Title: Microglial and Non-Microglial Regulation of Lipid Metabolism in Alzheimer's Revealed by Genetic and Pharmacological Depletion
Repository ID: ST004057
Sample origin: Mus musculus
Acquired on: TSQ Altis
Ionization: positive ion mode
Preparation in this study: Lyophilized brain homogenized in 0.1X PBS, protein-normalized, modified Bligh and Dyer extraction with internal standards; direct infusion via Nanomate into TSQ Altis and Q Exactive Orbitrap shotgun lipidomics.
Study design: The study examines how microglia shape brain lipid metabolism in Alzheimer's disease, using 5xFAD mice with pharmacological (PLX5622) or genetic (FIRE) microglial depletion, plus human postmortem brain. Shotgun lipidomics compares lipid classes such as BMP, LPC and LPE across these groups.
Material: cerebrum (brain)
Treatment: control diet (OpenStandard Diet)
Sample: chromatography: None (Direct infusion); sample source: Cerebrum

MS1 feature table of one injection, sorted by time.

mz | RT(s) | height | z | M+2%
564.4 | 12 | 2.0e5 | - | -
984.0 | 14 | 1.9e5 | - | -
537.7 | 16 | 1.7e5 | - | -
606.9 | 16 | 1.3e5 | - | -
966.3 | 17 | 1.6e5 | - | -
648.2 | 18 | 1.9e5 | - | -
678.1 | 19 | 1.9e5 | - | -
541.9 | 20 | 1.5e5 | - | -
667.9 | 21 | 1.7e5 | - | -
981.0 | 22 | 1.9e5 | - | -
611.7 | 23 | 1.8e5 | - | -
621.8 | 24 | 1.6e5 | - | -
967.4 | 25 | 1.7e5 | - | -
952.2 | 26 | 2.0e5 | - | -
881.0 | 26 | 1.9e5 | - | -
978.1 | 27 | 2.0e5 | - | -
975.9 | 27 | 2.0e5 | - | -
988.5 | 27 | 2.0e5 | - | -
592.7 | 27 | 2.0e5 | - | -
627.0 | 27 | 1.9e5 | - | -
623.8 | 27 | 1.6e5 | - | -
894.4 | 28 | 2.0e5 | - | -
656.2 | 28 | 2.0e5 | - | -
554.9 | 30 | 1.9e5 | - | -
555.8 | 30 | 1.4e5 | - | -
610.0 | 31 | 1.6e5 | - | -
543.0 | 32 | 2.0e5 | - | -
636.2 | 32 | 1.8e5 | - | -
594.5 | 32 | 1.8e5 | - | -
598.1 | 32 | 1.7e5 | - | -
641.1 | 34 | 1.9e5 | - | -
572.2 | 35 | 1.9e5 | - | -
977.1 | 35 | 1.7e5 | - | -
640.2 | 35 | 1.5e5 | - | -
564.6 | 35 | 1.3e5 | - | -
641.7 | 37 | 1.8e5 | - | -
607.5 | 39 | 1.8e5 | - | -
638.2 | 41 | 1.3e5 | - | -
592.3 | 42 | 1.6e5 | - | -
512.3 | 42 | 1.6e5 | - | -
